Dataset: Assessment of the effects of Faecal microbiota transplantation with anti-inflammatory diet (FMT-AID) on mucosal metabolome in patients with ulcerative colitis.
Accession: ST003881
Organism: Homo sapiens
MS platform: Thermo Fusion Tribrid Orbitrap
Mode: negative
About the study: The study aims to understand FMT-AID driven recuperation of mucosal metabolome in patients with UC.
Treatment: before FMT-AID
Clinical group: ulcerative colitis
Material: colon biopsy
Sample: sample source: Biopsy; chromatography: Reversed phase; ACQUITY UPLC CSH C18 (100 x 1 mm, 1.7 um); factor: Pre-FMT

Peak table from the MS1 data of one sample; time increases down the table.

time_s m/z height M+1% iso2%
111 135.034 1.3e4 - -
111 260.977 1.3e4 - -
111 135.048 1.3e4 - -
111 211.831 1.3e4 - -
111 195.782 1.2e4 - -
111 243.953 1.1e4 - -
113 247.965 6.1e4 - -
113 262.929 3.3e4 - -
113 173.539 2.5e4 - -
113 181.837 1.2e4 - -
113 190.991 7.0e3 - -
113 315.834 6.9e3 - -
115 128.019 7.1e4 - -
115 128.051 4.9e4 - -
115 286.882 3.6e4 - -
115 249.962 2.1e4 - -
115 253.827 2.0e4 - -
115 221.843 1.9e4 - -
115 258.819 1.8e4 - -
115 256.822 1.7e4 - -
115 206.049 1.7e4 - -
115 294.868 1.6e4 - -
115 128.041 1.4e4 - -
115 261.813 1.4e4 - -
115 253.982 1.3e4 - -
115 253.908 9.9e3 - -
115 305.953 9.4e3 - -
115 191.025 9.3e3 - -
115 300.903 8.3e3 - -
115 128.421 8.1e3 - -
115 339.853 7.8e3 - -
115 155.035 6.5e3 - -
116 252.900 7.5e4 - -
116 254.897 4.7e4 - -
116 155.866 3.9e4 - -
116 348.018 3.6e4 - -
116 337.019 1.8e4 - -
116 331.002 1.7e4 - -
116 126.020 1.5e4 - -
116 350.015 1.1e4 - -
116 345.966 1.1e4 - -
116 226.033 1.1e4 - -
116 403.904 1.0e4 - -
116 367.927 1.0e4 - -
116 405.901 9.7e3 - -
118 128.019 8.2e4 - -
118 136.892 6.7e4 - -
118 111.009 5.4e4 - -
118 129.032 4.7e4 - -
118 247.985 4.6e4 - -
118 348.888 4.4e4 - -
118 358.047 4.3e4 - -
118 375.026 4.2e4 - -
118 342.044 4.0e4 - -
118 267.953 3.6e4 - -
118 350.885 3.0e4 - -
118 128.031 2.4e4 - -
118 441.084 2.2e4 - -
118 210.017 2.0e4 - -
118 430.085 1.7e4 - -
118 128.041 1.6e4 - -
118 424.068 1.6e4 - -
118 315.050 1.5e4 - -
118 312.912 1.4e4 - -
118 128.422 1.4e4 - -
118 191.031 1.4e4 - -
118 394.956 1.3e4 - -
118 268.963 1.3e4 - -
118 410.047 1.2e4 - -
118 274.984 1.2e4 - -
118 127.876 1.2e4 - -
118 381.943 1.1e4 - -
118 132.868 8.9e3 - -
118 191.025 8.7e3 - -
118 341.908 7.1e3 - -
120 341.030 7.1e4 10 -
120 128.038 6.6e4 - -
120 246.935 6.6e4 - -
120 128.039 4.4e4 - -
120 372.974 2.6e4 - -
120 309.990 2.2e4 - -
120 248.932 2.1e4 - -
120 128.049 1.9e4 - -
120 409.018 1.8e4 - -
120 127.650 1.4e4 - -
120 309.965 1.2e4 - -
120 273.966 7.5e3 - -
122 347.047 3.1e4 - -
122 395.132 2.7e4 - -
122 210.958 1.6e4 - -
122 322.989 1.2e4 - -
122 364.026 8.9e3 - -
122 74.025 7.4e3 - -
124 244.046 5.5e4 - -
124 308.054 5.3e4 - -
124 264.010 4.8e4 - -
124 325.981 3.9e4 - -
124 322.940 2.9e4 - -
124 128.032 2.5e4 - -
124 268.044 2.2e4 - -
